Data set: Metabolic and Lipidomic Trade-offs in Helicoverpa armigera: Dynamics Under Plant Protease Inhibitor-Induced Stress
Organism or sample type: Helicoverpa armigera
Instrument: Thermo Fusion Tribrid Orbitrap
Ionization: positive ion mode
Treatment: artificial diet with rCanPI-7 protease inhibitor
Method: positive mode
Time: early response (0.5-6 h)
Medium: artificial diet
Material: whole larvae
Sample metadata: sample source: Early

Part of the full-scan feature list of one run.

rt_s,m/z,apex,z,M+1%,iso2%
653,962.7650,4.9e5,-,-,-
653,319.2843,3.2e5,-,-,-
653,844.5717,3.2e5,-,-,-
653,549.4878,1.5e5,-,-,-
655,584.5255,4.5e5,-,-,-
655,693.5779,4.3e5,-,-,-
657,804.6127,1.1e6,1,65,-
657,593.5141,8.3e5,-,-,-
657,427.2516,5.6e5,-,-,-
657,604.3702,5.5e5,-,-,-
657,567.4988,2.6e5,-,-,-
658,610.5410,9.4e5,1,41,-
658,750.5440,3.9e5,-,-,-
658,513.5074,1.7e5,-,-,-
660,754.5363,4.9e5,-,-,-
660,607.3918,3.4e5,-,-,-
662,663.5451,1.0e6,1,43,-
662,539.5040,6.9e5,-,-,-
662,429.3729,5.9e5,-,-,-
664,629.5551,1.0e6,-,-,-
664,628.5514,1.0e6,-,-,-
664,601.5193,9.1e5,-,-,-
664,796.5259,5.4e5,-,-,-
665,770.0623,9.5e5,-,-,-
665,764.8038,8.9e5,-,-,-
665,445.3677,6.8e5,-,-,-
665,746.5500,5.4e5,-,-,-
665,676.5469,4.4e5,-,-,-
667,758.6520,5.1e5,-,-,-
669,202.0777,1.0e6,-,-,-
669,792.1581,5.5e5,-,-,-
669,203.0854,4.9e5,-,-,-
669,536.5035,4.1e5,-,-,-
669,709.5800,2.7e5,-,-,-
670,1161.3499,1.0e6,-,-,-
670,740.5461,8.8e5,-,-,-
670,1175.8620,7.2e5,-,-,-
670,280.2350,6.2e5,-,-,-
670,758.4829,5.7e5,-,-,-
670,779.0980,4.0e5,-,-,-
672,778.1091,9.1e5,-,-,-
672,704.5225,5.8e5,-,-,-
672,424.4510,4.4e5,-,-,-
674,798.6084,1.1e6,1,67,-
674,784.5073,9.8e5,1,62,-
674,791.1450,8.9e5,-,-,-
674,1186.3521,7.7e5,-,-,-
674,1172.8426,7.3e5,-,-,-
674,554.5141,5.7e5,-,-,-
674,472.3868,5.4e5,-,-,-
675,784.6527,1.1e6,-,-,-
675,579.4985,1.1e6,-,-,-
675,809.5900,9.6e5,-,-,-
675,793.5577,7.2e5,-,-,-
675,708.5766,5.8e5,-,-,-
675,784.6894,5.1e5,-,-,-
675,565.4826,4.2e5,-,-,-
679,490.4162,3.1e5,-,-,-
681,808.5872,1.1e6,-,-,-
681,1185.3482,7.5e5,2,146,-
681,1198.8584,6.2e5,1,86,-
681,707.5978,5.5e5,-,-,-
681,706.5568,5.5e5,-,-,-
681,784.6662,5.4e5,-,-,-
681,745.6021,5.1e5,-,-,-
682,1198.3555,9.9e5,-,-,-
682,612.5928,9.9e5,-,-,-
682,807.0693,9.6e5,-,-,-
682,822.5396,8.0e5,1,30,-
682,874.5565,7.6e5,1,63,-
682,1186.8555,7.2e5,2,159,-
682,594.5091,7.1e5,-,-,-
682,613.5965,6.5e5,-,-,-
682,752.5210,3.0e5,-,-,-
684,738.5892,6.9e5,1,53,-
684,692.5217,5.6e5,-,-,-
684,828.6236,5.4e5,-,-,-
684,865.5788,4.9e5,-,-,-
684,584.5258,3.8e5,-,-,-
684,468.4776,3.1e5,-,-,-
684,620.5255,2.4e5,-,-,-
686,556.5303,8.5e5,1,43,-
686,832.5824,4.9e5,1,79,-
686,429.3727,4.0e5,-,-,-
686,677.5589,3.3e5,-,-,-
686,755.6056,3.1e5,-,-,-
687,471.3831,1.2e6,-,-,-
687,769.5842,5.6e5,-,-,-
687,502.4252,4.8e5,-,-,-
687,587.4648,4.2e5,-,-,-
687,655.5706,4.2e5,-,-,-
687,464.1434,3.6e5,-,-,-
687,707.5707,3.4e5,-,-,-
687,547.4725,3.1e5,-,-,-
687,535.4721,2.5e5,-,-,-
687,552.4988,1.9e5,-,-,-
689,944.7554,7.8e5,1,71,-
689,711.5405,6.3e5,-,-,-
689,1185.7351,5.1e5,1,53,-
689,702.5437,4.5e5,-,-,-
689,544.5085,2.0e5,-,-,-
689,277.2161,1.9e5,-,-,-
691,560.5013,1.1e6,1,35,50
691,746.6115,9.5e5,-,-,-
691,748.5269,8.2e5,1,52,-
691,568.5303,5.6e5,-,-,-
691,602.5118,2.9e5,-,-,-
693,942.7390,3.8e5,-,-,-
693,550.5195,3.6e5,-,-,-
693,572.4890,3.2e5,-,-,-
694,641.6270,4.0e5,-,-,-
696,655.4703,1.0e6,-,-,-
696,591.4986,5.4e5,-,-,-
696,613.4802,5.0e5,-,-,-
698,202.0775,1.1e6,-,-,-
698,532.4387,1.1e6,-,-,-
698,788.5171,6.5e5,-,-,-
698,754.5762,5.8e5,-,-,-
698,410.4354,5.5e5,-,-,-
698,583.4695,5.0e5,-,-,-
698,719.5707,4.7e5,-,-,-
699,799.6037,1.1e6,-,-,-
699,504.4417,1.0e6,-,-,-
699,430.3804,7.0e5,-,-,-
699,207.0986,5.2e5,-,-,-
699,714.5432,5.1e5,-,-,-
701,552.4402,8.2e5,-,-,-
701,431.3881,8.2e5,-,-,-
701,983.7476,7.2e5,-,-,-
701,473.4307,7.1e5,-,-,-
703,493.6618,1.1e6,-,-,-
703,487.2209,1.0e6,-,-,-
704,768.5752,1.0e6,1,72,-
704,719.6066,9.8e5,1,51,-
704,691.5746,4.0e5,-,-,-
706,622.5403,5.6e5,-,-,-
708,796.0765,4.0e5,-,-,-
708,783.0684,3.4e5,-,-,-
708,534.5246,3.2e5,-,-,-
708,511.4721,3.2e5,-,-,-
710,1187.7494,5.0e5,-,-,-
710,1157.8276,4.0e5,-,-,-
710,742.4962,3.1e5,-,-,-
710,946.7700,2.7e5,-,-,-
710,781.6538,2.4e5,-,-,-
710,769.0809,2.1e5,-,-,-
711,708.5115,8.6e5,-,-,-
711,663.4206,8.6e5,-,-,-
711,663.4856,7.6e5,-,-,-
711,702.5439,7.2e5,1,53,-
711,740.5582,6.2e5,1,36,-
711,760.5326,5.9e5,-,-,-
711,706.4958,3.7e5,-,-,-
711,850.5552,3.0e5,-,-,-
713,736.5765,9.6e5,1,21,-
713,576.5349,8.3e5,1,42,-
713,607.3908,6.7e5,-,-,-
713,709.5150,6.7e5,-,-,-
713,760.6375,5.7e5,-,-,-
713,781.5871,4.4e5,-,-,-
713,794.6064,4.2e5,-,-,-
713,553.5385,3.9e5,-,-,-
713,798.5418,3.9e5,-,-,-
713,1161.3748,2.6e5,-,-,-
715,772.6288,8.2e5,-,-,-
715,732.6477,5.9e5,-,-,-
715,660.5772,5.2e5,-,-,-
718,584.5248,8.3e5,-,-,-
718,785.0869,6.3e5,-,-,-
720,780.1013,8.1e5,-,-,-
720,809.0846,7.4e5,-,-,-
720,202.0775,7.0e5,-,-,-
720,781.0876,6.1e5,-,-,-
720,537.4875,5.9e5,-,-,-
720,704.5588,5.9e5,1,63,-
720,830.6375,4.8e5,-,-,-
720,452.4825,4.5e5,-,-,-
720,474.4296,4.1e5,-,-,-
720,590.5142,3.7e5,-,-,-
720,794.1984,3.6e5,-,-,-
721,793.1818,8.0e5,-,-,-
721,786.6923,5.7e5,-,-,-
721,786.5218,5.6e5,-,-,-
721,766.6192,5.6e5,1,66,-
721,825.5599,3.0e5,-,-,-
723,496.5089,3.9e5,-,-,-
723,203.0854,3.9e5,-,-,-
725,729.4252,8.0e5,1,46,-
725,786.7049,5.7e5,-,-,-
725,796.6207,5.0e5,1,62,-
725,605.5500,3.3e5,-,-,-
725,197.1505,2.2e5,-,-,-
726,676.5507,1.1e6,1,53,-
726,815.6253,7.9e5,-,-,-
726,756.6344,5.6e5,-,-,-
726,505.4444,5.1e5,-,-,-
726,581.5332,4.5e5,-,-,-
726,791.6143,4.1e5,-,-,-
726,554.5505,4.1e5,-,-,-
726,709.4992,4.1e5,-,-,-
726,631.4697,3.6e5,-,-,-
726,497.3989,2.9e5,-,-,-
726,281.2473,2.6e5,-,-,-
726,734.5871,2.6e5,-,-,-
728,768.5515,1.1e6,1,55,-
728,580.5297,7.2e5,-,-,-
728,657.4853,7.0e5,-,-,-
728,774.6450,6.2e5,-,-,-
728,920.7554,5.0e5,1,43,-
728,514.4253,3.8e5,-,-,-
728,263.2367,3.1e5,-,-,-
730,560.5400,6.0e5,-,-,-
730,578.5504,5.9e5,-,-,-
730,824.5568,5.8e5,-,-,-
730,511.4719,1.7e5,-,-,-
732,662.5715,8.2e5,1,26,-
732,630.5429,2.0e5,-,-,-
732,519.4603,1.9e5,-,-,-
732,716.5589,1.7e5,-,-,-
732,709.5148,1.6e5,-,-,-
734,640.6235,8.9e5,1,60,-
734,598.5404,6.7e5,1,51,-
734,1182.0434,3.3e5,-,-,-
734,796.0760,2.9e5,-,-,-
734,718.5758,2.2e5,-,-,-
734,750.6212,1.2e5,-,-,-
735,438.4666,3.9e5,-,-,-
735,446.1192,2.4e5,-,-,-
735,1189.7598,1.6e5,-,-,-
735,415.3567,1.4e5,-,-,-
737,780.6320,8.3e5,1,50,-
737,838.6320,7.9e5,1,56,-
737,794.5669,6.5e5,-,-,-
737,530.4567,2.5e5,-,-,-
737,831.6414,2.4e5,-,-,-
737,585.4852,2.3e5,-,-,-
739,834.5985,6.5e5,1,53,-
739,749.5906,6.0e5,-,-,-
739,781.0864,2.8e5,2,134,-
739,756.5528,2.6e5,-,-,-
741,876.5701,1.1e6,1,47,20
741,797.6134,9.9e5,1,29,-
741,760.6265,5.2e5,-,-,-
741,1188.7532,3.2e5,-,-,-
741,626.5353,2.7e5,-,-,-
741,430.3761,8.6e4,-,-,-
742,767.6038,1.1e6,1,54,-
742,598.5771,1.0e6,1,33,-
742,565.5191,9.4e5,1,34,15
742,779.6036,8.0e5,1,51,-
742,755.6035,6.8e5,-,-,-
742,654.6030,6.1e5,1,49,-
742,629.5120,5.1e5,1,43,-
742,719.6074,3.8e5,1,44,-
742,781.5568,3.2e5,-,-,-
742,850.5547,2.7e5,-,-,-
742,620.5598,2.6e5,-,-,-
742,1019.7789,2.2e5,-,-,-
742,949.7893,2.0e5,-,-,-
742,809.6130,1.9e5,1,57,-
742,912.5001,1.8e5,-,-,-
742,554.5140,1.7e5,-,-,-
742,951.8040,1.5e5,-,-,-
742,587.5013,1.4e5,-,-,-
742,1185.7337,1.4e5,-,-,-
742,526.4314,1.3e5,-,-,-
742,561.4856,1.0e5,-,-,-
744,1184.0031,7.3e5,1,78,-
744,597.4856,5.4e5,-,-,-
744,632.5592,4.6e5,1,44,-
744,539.5034,4.1e5,1,42,-
744,1158.0432,3.8e5,-,-,-
744,583.5492,2.5e5,-,-,-
744,261.2211,1.7e5,-,-,-
744,774.5414,1.7e5,-,-,-
744,644.5585,1.6e5,-,-,-
744,1160.0596,1.5e5,-,-,-
744,571.4699,1.4e5,-,-,-
746,562.5558,7.7e5,1,30,-
746,693.5640,6.6e5,-,-,-
746,650.5717,4.6e5,1,35,-
746,516.4410,3.6e5,1,28,-
746,602.5482,2.8e5,-,-,-
746,566.5134,2.8e5,1,49,-
746,679.4306,2.6e5,-,-,-
746,683.5226,2.4e5,-,-,-
746,1184.0594,2.2e5,-,-,-
746,660.4875,2.1e5,-,-,-
746,283.2629,2.0e5,-,-,-
746,429.3725,1.7e5,-,-,-
746,918.7393,1.6e5,-,-,-
746,284.3309,1.3e5,-,-,-
746,740.5221,9.8e4,-,-,-
748,684.2035,6.0e5,1,52,44
748,748.5851,5.8e5,-,-,-
748,800.6591,4.8e5,1,50,-
748,760.6278,3.6e5,-,-,-
748,569.5143,2.7e5,-,-,-
748,969.7864,2.4e5,-,-,-
748,653.5707,1.3e5,-,-,-
748,531.4602,1.1e5,-,-,-
748,311.1850,9.1e4,-,-,-
749,1181.0636,1.0e6,1,82,-
749,294.2506,6.8e5,-,-,-
749,633.4858,5.9e5,1,44,-
749,856.6823,4.6e5,-,-,-
749,808.6662,1.9e5,-,-,-
749,877.7322,1.7e5,-,-,-
751,532.4725,9.1e5,1,41,-
751,480.5138,6.2e5,1,30,-
751,685.4989,4.1e5,1,40,-
751,638.5406,4.1e5,-,-,-
751,826.6335,2.7e5,1,77,-
751,900.7287,1.2e5,-,-,-
753,756.6491,1.1e6,-,-,-
753,922.7713,2.6e5,-,-,-
753,797.6255,1.8e5,-,-,-
753,548.5039,1.7e5,-,-,-
755,926.7444,1.1e6,1,64,-
755,659.5012,7.6e5,1,51,-
755,711.5146,4.8e5,1,31,-
755,341.3048,4.6e5,-,-,-
755,524.5403,3.4e5,1,40,-
755,799.6302,1.7e5,-,-,-
755,338.2770,1.0e5,-,-,-
757,582.5823,8.9e5,1,42,-
757,822.5977,4.9e5,-,-,-
757,669.5434,3.4e5,-,-,-
757,876.7294,2.9e5,-,-,-
757,800.5555,2.5e5,1,50,-
757,634.5749,2.3e5,-,-,-
757,931.6998,1.4e5,-,-,-
757,295.2265,1.0e5,-,-,-
758,668.6186,5.2e5,1,37,-
758,202.0776,3.8e5,-,-,-
758,658.5745,3.4e5,1,43,-
758,802.6754,2.5e5,1,59,-
758,802.5686,2.2e5,1,47,-
758,635.5778,2.1e5,-,-,-
758,570.4576,1.8e5,-,-,-
758,726.6247,1.7e5,-,-,-
758,685.5155,1.1e5,-,-,-
758,656.6184,1.0e5,-,-,-
760,624.5926,1.2e6,1,47,-
760,756.5569,2.7e5,-,-,-
760,646.5743,2.2e5,-,-,-
760,666.5678,2.1e5,1,69,-
760,752.6404,1.4e5,-,-,-
760,533.3405,1.1e5,-,-,-
760,463.4871,9.8e4,-,-,-
762,933.7160,8.3e5,1,63,-
762,788.5612,7.8e5,1,43,-
762,789.5760,7.8e5,-,-,-
762,606.5822,6.6e5,1,36,-
762,197.1527,4.6e5,-,-,-
762,588.5716,3.1e5,-,-,-
762,823.6027,3.1e5,-,-,-
762,740.6397,2.3e5,1,65,-
762,932.7045,1.4e5,-,-,-
762,690.6026,1.4e5,-,-,-
764,616.5641,8.8e5,1,45,-
764,197.4034,2.3e5,-,-,-
764,804.6570,1.4e5,-,-,-
764,622.5770,1.4e5,-,-,-
764,605.5508,1.1e5,-,-,-
764,493.4347,1.0e5,-,-,-
766,626.5720,1.0e6,1,45,-
766,799.6080,6.3e5,2,66,-
766,826.5727,4.1e5,1,54,-
766,746.6058,3.9e5,-,-,-
766,631.5275,3.7e5,-,-,-
766,197.1556,2.7e5,-,-,-
766,810.0909,2.5e5,-,-,-
766,599.5011,2.1e5,-,-,-
766,788.6963,1.7e5,-,-,-
766,828.6503,1.6e5,-,-,-
766,710.6288,1.4e5,-,-,-
766,911.7535,1.3e5,-,-,-
767,594.5456,1.2e6,1,37,10
767,794.6037,5.5e5,1,67,63
767,811.1003,5.0e5,-,-,-
767,823.6303,3.4e5,1,55,-
767,766.6549,3.0e5,1,72,-
767,811.6281,2.6e5,-,-,-
767,633.5072,2.6e5,-,-,-
767,799.1002,2.1e5,-,-,-
767,868.5578,1.8e5,1,66,90
767,946.5734,1.7e5,1,79,-
767,569.5335,1.5e5,-,-,-
767,573.4855,1.4e5,-,-,-
767,658.5102,1.3e5,-,-,-
767,511.8293,9.1e4,-,-,-
769,652.5875,9.1e5,1,49,-
769,762.6450,8.5e5,-,-,-
769,832.6536,5.7e5,1,49,-
769,796.1091,4.0e5,2,87,-
769,659.5230,3.0e5,-,-,-
769,759.6785,2.0e5,-,-,-
769,804.5508,1.8e5,1,67,-
769,890.7444,1.3e5,1,67,-
